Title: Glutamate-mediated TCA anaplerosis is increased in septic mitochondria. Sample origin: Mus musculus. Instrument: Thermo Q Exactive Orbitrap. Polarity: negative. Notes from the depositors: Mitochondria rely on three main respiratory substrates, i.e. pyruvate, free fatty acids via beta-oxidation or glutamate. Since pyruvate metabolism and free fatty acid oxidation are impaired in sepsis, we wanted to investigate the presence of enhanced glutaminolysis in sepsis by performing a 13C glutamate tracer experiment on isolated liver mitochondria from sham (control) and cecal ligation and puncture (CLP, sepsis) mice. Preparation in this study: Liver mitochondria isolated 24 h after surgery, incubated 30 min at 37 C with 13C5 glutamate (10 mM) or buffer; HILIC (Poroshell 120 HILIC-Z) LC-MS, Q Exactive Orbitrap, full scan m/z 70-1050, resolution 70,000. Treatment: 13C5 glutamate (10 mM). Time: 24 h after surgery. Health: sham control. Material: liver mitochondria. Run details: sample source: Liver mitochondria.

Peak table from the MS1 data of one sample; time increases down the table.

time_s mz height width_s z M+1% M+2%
1736 323.221 4.1e5 23 - - -
1736 256.426 3.1e5 8 - - -
1736 420.244 3.1e5 21 - - -
1736 210.151 4.1e6 10 - - -
1736 255.228 3.3e6 14 - - -
1736 338.240 2.8e6 24 - - -
1736 255.241 2.4e6 18 1 19 -
1736 171.139 1.3e6 8 - - -
1736 453.283 1.1e6 136 - - -
1736 255.247 4.4e5 21 - - -
1736 317.140 3.9e5 5 - - -
1736 254.050 3.2e5 5 - - -
1736 258.241 3.2e5 18 - - -
1736 437.326 2.7e5 24 - - -
1736 463.319 2.1e5 4 - - -
1736 355.297 2.1e5 8 - - -
1736 385.272 1.9e5 9 - - -
1737 338.271 6.1e5 6 1 24 -
1737 241.182 4.7e5 10 1 23 -
1737 258.244 2.7e5 19 - - -
1737 409.308 9.1e5 6 1 26 -
1738 347.235 3.3e6 5 1 20 -
1738 194.119 1.4e6 5 1 11 -
1738 297.113 8.6e5 6 1 12 -
1738 337.287 4.3e5 6 1 18 -
1738 263.166 3.1e5 6 1 20 -
1738 349.250 2.2e5 13 - - -
1739 540.510 2.9e5 24 - - -
1739 393.219 2.8e5 7 - - -
1739 485.329 2.6e5 7 1 36 -
1739 751.568 2.1e5 32 - - -
1740 538.449 2.0e5 10 1 41 -
1740 701.594 2.9e5 38 1 54 -
1740 602.528 1.9e5 28 - - -
1741 210.151 3.2e6 3 - - -
1741 220.135 3.9e5 6 - - -
1741 554.481 2.9e5 7 - - -
1741 483.455 2.6e5 6 - - -
1741 297.048 2.2e5 6 - - -
1741 313.079 8.3e5 6 - - -
1741 358.261 5.3e5 7 - - -
1741 227.214 5.0e5 7 - - -
1741 287.235 2.2e5 8 - - -
1742 371.329 2.3e6 10 1 22 -
1742 296.224 2.9e5 6 - - -
1742 254.250 2.6e5 6 - - -
1742 354.266 2.3e5 7 - - -
1743 255.242 1.8e6 3 1 20 -
1743 285.208 1.3e6 6 1 18 -
1743 283.138 8.9e5 9 1 17 -
1743 352.250 5.7e5 6 - - -
1744 477.397 6.9e5 7 1 33 -
1744 257.132 3.8e5 5 1 25 36
1744 254.051 2.5e5 8 - - -
1745 441.371 6.9e5 6 1 24 -
1745 255.199 5.9e5 10 - - -
1745 238.146 5.3e5 6 - - -
1745 302.235 5.0e5 5 1 16 -
1745 149.061 4.0e5 8 - - -
1745 95.953 3.9e5 101 - - -
1745 287.224 3.2e5 8 - - -
1745 335.224 2.2e5 4 - - -
1745 313.214 1.9e5 6 - - -
1745 255.228 2.2e6 15 1 17 -
1746 129.092 2.0e5 7 - - -
1748 358.240 2.1e6 6 1 27 -
1748 359.085 2.5e5 6 - - -
1748 419.233 2.5e5 5 - - -
1748 383.256 1.6e6 7 1 25 -
1748 583.472 2.2e5 20 - - -
1749 222.151 1.1e6 7 1 18 -
1749 561.489 3.8e5 49 - - -
1749 311.198 2.2e5 6 - - -
1749 128.108 1.5e6 7 1 8 -
1749 607.507 4.2e5 6 1 45 -
1749 307.256 3.1e5 24 - - -
1749 243.198 2.4e5 7 - - -
1749 208.135 2.0e5 7 - - -
1750 315.255 1.4e6 7 1 18 -
1750 407.282 4.8e5 5 1 30 -
1750 361.251 4.1e5 6 - - -
1750 229.182 2.7e5 11 - - -
1750 387.243 2.0e5 7 - - -
1751 256.231 2.6e5 13 - - -
1751 415.356 3.0e5 16 - - -
1751 415.330 1.9e5 5 - - -
1752 355.309 2.1e5 7 - - -
1752 264.198 2.0e5 10 - - -
1752 361.239 1.1e6 7 1 19 -
1752 272.224 2.6e5 10 - - -
1753 423.324 7.3e5 8 - - -
1753 257.241 2.7e6 3 - - -
1753 326.235 5.6e5 8 1 20 -
1753 266.214 3.6e5 9 1 17 -
1753 522.455 3.3e5 7 1 44 -
1755 365.282 3.3e5 7 1 32 -
1755 241.182 2.8e5 7 - - -
1755 265.148 2.6e5 3 - - -
1755 424.327 2.4e5 6 - - -
1755 251.166 3.3e5 7 1 19 -
1756 268.192 2.0e5 9 - - -
1757 354.266 4.1e5 6 1 26 -
1757 257.241 2.3e6 11 - - -
1757 387.253 4.2e5 27 1 24 -
1758 371.329 1.7e6 6 1 23 -
1758 129.092 2.2e5 7 - - -
1758 528.311 2.2e5 108 1 34 -
1759 255.228 1.1e6 9 - - -
1759 369.277 6.2e5 6 - - -
1760 243.191 6.5e5 5 - - -
1760 529.449 2.1e5 7 - - -
1760 288.219 8.3e5 6 1 18 -
1760 399.324 4.2e5 17 1 25 -
1761 337.287 3.8e5 9 1 20 -
1762 255.241 7.2e5 9 - - -
1762 445.298 2.4e5 5 1 32 -
1763 96.960 2.1e6 5 - - -
1763 347.152 1.2e6 5 1 23 -
1763 266.149 1.0e6 6 - - -
1763 96.960 6.2e5 3 - - -
1763 79.957 4.7e5 5 - - -
1763 786.494 2.5e5 5 1 38 -
1763 297.219 7.9e5 6 1 15 -
1763 255.243 3.2e5 8 - - -
1763 293.213 2.1e5 8 - - -
1763 222.151 2.0e5 6 - - -
1764 375.266 3.3e5 5 - - -
1764 302.235 2.3e6 6 1 17 -
1766 185.155 9.2e5 9 1 13 -
1766 291.161 1.9e5 7 - - -
1766 309.154 7.9e5 16 - - -
1768 415.319 2.1e5 9 - - -
1768 142.124 8.3e5 8 1 10 -
1768 299.235 3.9e5 8 1 17 -
1768 479.387 3.3e5 9 1 39 -
1770 415.356 4.9e5 9 1 27 -
1770 269.213 2.7e6 9 1 17 -
1770 346.261 8.4e5 6 1 23 -
1771 429.371 3.8e5 8 1 27 -
1771 297.162 2.3e5 6 - - -
1771 297.145 3.7e5 3 - - -
1772 372.256 3.8e5 7 1 29 -
1773 247.171 6.1e5 8 1 19 -
1773 379.157 5.7e5 10 1 20 -
1773 344.245 2.5e5 13 - - -
1774 315.255 1.5e6 6 1 21 -
1774 212.166 6.1e5 16 1 15 -
1774 653.469 4.0e5 6 1 49 -
1774 183.012 3.9e5 8 - - -
1774 611.550 2.8e5 6 1 44 -
1774 392.288 2.2e5 5 - - -
1774 355.309 4.4e6 6 1 20 -
1774 302.235 5.7e5 6 1 19 -
1774 418.305 5.6e5 7 1 24 -
1774 313.239 4.9e5 8 1 24 -
1774 393.282 4.4e5 6 - - -
1774 515.420 4.3e5 8 1 28 -
1774 401.315 2.3e5 6 - - -
1774 459.357 2.1e5 6 - - -
1775 371.293 2.0e5 19 - - -
1777 311.224 2.8e5 6 - - -
1777 369.277 1.1e6 7 1 21 -
1777 197.155 7.6e5 10 1 14 -
1777 333.256 3.7e5 6 1 22 -
1777 279.165 2.6e5 9 - - -
1777 268.193 2.0e5 8 - - -
1778 317.213 2.8e5 6 - - -
1778 267.197 1.1e6 5 1 18 -
1779 401.340 1.2e6 8 1 25 -
1779 277.182 3.0e5 9 - - -
1780 299.224 4.6e5 6 1 16 -
1780 266.213 3.2e6 4 - - -
1780 185.155 2.6e6 6 1 10 -
1780 291.198 2.7e5 6 - - -
1780 324.255 2.2e5 7 - - -
1781 256.237 4.2e6 6 - - -
1783 299.271 2.1e5 27 - - -
1784 265.229 2.0e5 9 - - -
1785 113.022 6.7e5 72 - - -
1785 457.403 1.7e6 18 1 27 4
1785 348.240 2.2e5 8 - - -
1786 271.229 2.4e6 3 - - -
1786 299.235 4.1e5 7 1 24 18
1786 353.282 2.6e5 8 1 23 -
1786 417.277 2.1e5 6 1 36 -
1787 359.256 9.0e5 6 1 22 -
1788 312.173 1.1e6 4 - - -
1788 272.232 4.3e5 12 - - -
1788 429.371 2.4e5 7 1 29 -
1788 309.175 3.8e6 2 1 25 -
1788 243.197 2.1e6 6 1 14 -
1788 483.313 5.3e5 6 1 30 -
1789 256.237 3.3e6 33 1 8 -
1789 221.155 1.9e6 6 1 13 -
1789 414.303 7.4e5 5 1 29 -
1789 181.010 2.3e5 66 - - -
1789 346.261 3.9e5 9 1 23 -
1789 389.283 2.9e5 5 1 31 -
1789 319.229 2.3e5 11 1 24 -
1791 617.275 2.0e5 6 - - -
1792 365.282 2.0e5 8 - - -
1793 425.304 1.2e6 6 1 27 -
1793 293.250 2.3e5 22 - - -
1793 401.259 2.2e5 6 - - -
1793 257.241 2.0e5 28 - - -
1794 554.348 3.3e6 92 - - -
1794 277.185 3.5e5 7 - - -
1794 415.319 3.2e5 11 1 25 -
1794 365.248 2.6e5 19 - - -
1794 542.254 2.5e5 5 1 28 -
1794 312.173 2.6e6 9 - - -
1794 323.235 2.9e5 6 - - -
1795 389.292 3.9e6 15 1 23 2
1795 279.146 2.7e5 8 - - -
1795 279.164 5.9e5 5 1 12 -
1795 287.224 3.8e5 10 1 18 -
1797 295.229 2.4e6 7 1 19 -
1797 278.225 4.1e5 6 1 17 -
1798 268.229 6.0e5 5 1 21 -
1798 328.250 4.9e5 5 1 24 -
1798 257.156 2.6e5 6 1 21 -
1798 297.244 2.0e5 8 - - -
1798 376.262 3.7e5 23 1 19 -
1799 529.259 5.0e5 6 1 31 -
1799 232.171 3.5e5 6 - - -
1799 428.210 2.3e5 4 1 31 -
1799 355.298 2.0e5 13 - - -
1800 199.171 2.2e6 7 - - -
1800 505.259 9.1e5 9 1 29 -
1800 447.325 2.0e5 6 - - -
1802 323.170 9.9e5 19 1 22 -
1802 439.308 4.8e5 13 1 29 -
1802 393.350 3.2e5 6 1 31 -
1802 200.174 2.8e5 8 - - -
1802 311.179 1.2e6 9 1 19 -
1802 311.162 1.2e6 7 - - -
1802 343.229 5.3e5 6 1 27 -
1802 385.308 3.1e5 8 1 23 -
1802 311.155 2.7e5 8 - - -
1802 806.499 2.4e5 10 1 43 -
1802 643.444 2.1e5 9 1 42 -
1802 314.177 2.0e5 8 - - -
1803 325.287 2.9e5 8 - - -
1803 832.514 2.2e5 10 1 60 -
1804 393.173 2.0e6 9 1 17 5
1804 183.012 8.0e5 8 1 10 -
1804 277.185 3.8e5 4 - - -
1804 77.794 2.9e5 9 - - -
1804 623.346 1.9e5 5 - - -
1805 125.097 3.5e6 6 1 9 -
1805 481.259 2.0e6 6 1 22 4
1805 203.129 1.1e6 6 1 9 -
1805 347.245 6.1e5 7 1 20 -
1805 243.197 3.1e5 6 - - -
1805 284.224 2.9e5 8 - - -
1805 198.150 2.2e5 5 - - -
1805 293.213 5.0e5 6 1 19 -
1805 143.108 4.7e5 8 - - -
1806 311.185 2.2e5 9 - - -
1807 391.311 3.6e5 8 1 32 32
1807 353.282 2.0e5 15 - - -
1809 443.387 3.1e5 15 1 33 -
1809 362.246 2.4e5 24 - - -
1810 271.229 1.2e6 6 1 17 -
1810 480.311 1.0e6 137 - - -
1810 555.352 9.7e5 90 - - -
1811 397.228 2.3e6 5 1 20 4
1811 319.229 4.4e5 16 - - -
1812 269.207 1.8e6 6 1 17 5
1812 156.013 1.1e6 244 1 5 -
1812 369.277 7.7e5 7 1 21 -
1812 283.229 5.7e5 8 1 19 -
1812 371.293 3.6e5 8 1 25 -
1812 184.135 2.5e5 5 - - -
1812 469.439 4.9e5 13 1 34 -
1812 402.278 3.6e5 6 1 24 -
1812 247.171 2.0e5 7 - - -
1814 481.315 3.0e5 116 - - -
1814 313.239 7.1e5 8 - - -
1814 443.339 2.5e5 14 1 34 -
1814 306.253 2.1e5 13 - - -
1815 250.182 4.7e5 6 1 16 -
1816 223.171 2.4e6 6 1 15 -
1816 441.254 1.0e6 6 1 21 -
1816 401.292 5.5e5 12 1 26 -
1816 451.308 2.3e5 5 - - -
1816 515.397 2.2e5 9 1 43 -
1817 478.296 2.8e6 77 1 26 -
1817 611.527 3.5e5 9 1 48 -
1817 429.371 2.6e5 6 - - -
1817 465.335 2.2e5 6 - - -
1817 210.151 3.8e6 82 - - -
1817 293.213 1.7e6 6 1 19 -
1817 399.324 3.5e5 16 - - -
1817 481.403 2.0e5 6 - - -
1818 337.287 7.2e5 6 1 21 -
1819 415.355 2.8e6 8 1 25 4
1819 391.263 2.7e6 15 1 24 32
1820 280.160 7.6e5 152 - - -
1820 291.201 4.4e5 8 1 17 -
1820 326.188 2.9e6 5 - - -
1820 421.228 9.4e5 5 1 20 -
1820 701.292 7.1e5 5 1 39 -
1820 485.281 6.3e5 5 1 30 -
1820 341.129 3.4e5 8 - - -
1820 281.107 2.8e5 7 - - -
1821 271.229 1.3e6 6 1 17 -
1821 643.290 9.9e5 6 1 36 -
1821 315.255 2.7e5 8 - - -
1821 457.378 3.5e5 6 1 31 -
1821 493.403 2.1e5 7 - - -
1822 397.356 3.2e5 6 1 33 -
1822 246.151 2.6e5 6 - - -
1823 269.213 3.8e6 7 1 15 -
1823 413.376 2.2e6 6 1 26 -
1823 115.921 1.5e6 108 - - -
1823 338.271 4.4e5 7 1 24 -
1823 520.270 4.2e5 6 1 32 -
1823 112.972 3.1e5 14 - - -
1823 130.944 2.9e5 52 - - -
1823 433.333 2.8e5 4 - - -
1823 367.245 2.0e5 56 - - -
1823 95.953 4.2e5 32 - - -
1823 428.351 2.7e5 9 - - -
1823 99.926 2.7e5 47 - - -
1824 529.307 2.9e5 5 1 20 -
1824 152.996 2.5e5 7 - - -
1824 457.238 2.1e5 6 - - -
1824 566.252 4.3e5 6 1 29 -
1825 526.461 3.4e5 20 1 35 -
1825 312.219 3.1e5 6 - - -
1825 590.252 2.6e5 5 1 36 -
1825 496.414 3.6e5 7 1 28 -
1826 430.367 5.6e5 9 1 27 -
1826 370.345 5.5e5 10 - - -
1826 257.213 4.6e5 10 - - -
1826 425.376 4.4e5 7 - - -
1827 337.185 6.8e5 20 - - -
1827 589.277 2.5e5 6 1 34 -
1827 203.129 4.5e5 13 - - -
1827 429.335 3.3e5 6 - - -
1827 395.260 1.9e5 5 - - -
1828 125.097 1.5e6 13 1 9 -
1828 281.174 6.2e5 6 1 16 -
1828 425.308 4.4e5 22 - - -
1828 637.277 3.4e5 5 1 40 -
1828 362.256 2.5e6 7 1 21 -
1828 473.398 5.9e5 14 1 29 -
1829 391.273 3.7e5 7 - - -
1829 463.308 2.1e5 10 - - -
1830 213.187 8.0e5 11 1 16 -
1830 207.167 2.6e5 2 - - -
1831 165.041 1.2e6 6 - - -
1831 371.293 3.2e5 9 1 30 -
1831 325.200 2.3e5 10 - - -
1831 325.165 2.1e5 3 - - -
1831 432.223 6.2e5 5 1 26 -
1831 149.010 5.2e5 6 - - -
1831 321.221 4.4e5 6 1 26 -
1831 265.182 2.8e5 7 - - -
1832 297.244 1.9e6 11 1 20 -
1832 651.377 2.2e5 6 1 39 -
1832 81.298 2.1e5 7 - - -
1832 407.189 1.1e6 7 1 19 -
1832 346.251 7.5e5 7 1 28 -
1832 183.012 4.3e5 7 - - -
1832 681.477 2.9e5 6 1 41 -
1832 820.518 2.5e5 17 1 51 -
1833 409.345 2.2e5 11 - - -
1834 206.164 4.4e6 5 1 12 -
1834 810.527 5.5e5 135 - - -
1834 657.460 3.1e5 6 1 35 -
1834 786.527 2.5e5 118 - - -
1834 455.423 6.5e5 17 1 39 -
1834 397.356 4.2e5 6 - - -
1834 338.271 3.3e5 7 1 32 -
1834 457.377 3.2e5 6 - - -
1834 449.353 2.7e5 14 - - -
1835 271.229 2.0e6 7 1 18 -
1835 100.934 2.8e5 32 - - -
1835 584.491 2.2e5 11 - - -
1835 413.376 3.4e6 6 1 27 4
1836 637.542 1.3e6 11 1 49 -
1836 353.175 1.3e6 6 1 15 -
1836 538.424 3.8e5 6 1 39 -
1836 478.403 3.0e5 6 1 40 -
1836 514.380 2.6e5 4 - - -
1836 343.286 2.2e5 10 - - -
1836 325.197 4.3e5 12 - - -
1836 559.337 2.5e5 5 - - -
1836 645.305 2.4e5 5 - - -
1836 339.328 2.1e5 67 - - -
1837 695.631 2.5e5 7 1 61 -
1838 237.187 2.6e6 6 1 15 -
1838 282.244 4.0e5 5 - - -
1839 281.262 4.0e5 11 - - -
1839 284.260 3.4e5 9 - - -
1839 284.224 1.2e6 7 1 17 -
1839 443.387 3.5e5 7 1 30 -
1839 281.234 3.1e5 9 - - -
